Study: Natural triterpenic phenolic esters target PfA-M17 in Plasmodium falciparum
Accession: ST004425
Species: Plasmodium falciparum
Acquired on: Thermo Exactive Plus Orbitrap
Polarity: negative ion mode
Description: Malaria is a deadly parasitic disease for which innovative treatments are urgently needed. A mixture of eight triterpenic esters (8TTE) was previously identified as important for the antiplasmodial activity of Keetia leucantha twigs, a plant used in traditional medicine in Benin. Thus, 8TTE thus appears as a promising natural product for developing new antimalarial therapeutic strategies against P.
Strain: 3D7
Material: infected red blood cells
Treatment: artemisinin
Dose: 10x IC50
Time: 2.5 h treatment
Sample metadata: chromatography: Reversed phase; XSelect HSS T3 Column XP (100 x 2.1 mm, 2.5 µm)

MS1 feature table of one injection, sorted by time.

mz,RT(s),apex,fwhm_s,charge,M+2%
347.234,1178,9.7e5,17,-,-
622.480,1178,9.4e5,5,1,-
620.465,1178,8.0e5,6,-,-
334.203,1178,6.5e5,12,-,-
608.465,1178,6.4e5,7,-,-
535.412,1178,5.7e5,7,-,-
350.195,1178,5.4e5,4,-,-
618.448,1178,5.3e5,6,-,-
603.486,1178,5.0e5,4,-,-
331.224,1178,4.7e5,7,-,-
605.418,1178,4.7e5,7,-,-
372.276,1178,4.1e6,4,1,-
593.418,1178,3.7e6,5,1,-
382.260,1178,3.3e6,10,1,-
581.418,1178,3.1e6,7,1,-
332.223,1178,1.4e6,8,1,-
316.169,1178,1.2e6,5,-,-
403.260,1178,1.2e6,8,1,-
604.470,1178,9.9e5,7,1,-
464.302,1178,9.4e5,5,-,-
553.423,1178,8.1e5,6,-,-
678.542,1178,7.1e5,4,1,-
631.481,1178,6.2e5,3,-,-
652.454,1178,5.5e5,7,-,-
508.376,1178,4.8e5,3,-,-
589.423,1178,4.7e5,5,-,-
510.391,1179,1.4e6,4,1,-
522.391,1179,1.1e6,3,-,-
577.423,1179,8.5e5,5,-,-
554.417,1179,6.7e5,6,-,-
507.344,1179,5.7e5,8,-,-
357.192,1179,5.3e5,4,-,-
330.184,1179,4.0e6,6,1,30
606.449,1179,9.1e5,7,1,-
424.307,1179,8.2e5,5,-,-
355.226,1179,6.4e5,4,-,-
487.395,1179,4.7e5,40,-,-
370.260,1180,4.8e6,6,1,-
293.187,1180,1.7e6,6,-,-
521.360,1180,1.4e6,6,1,-
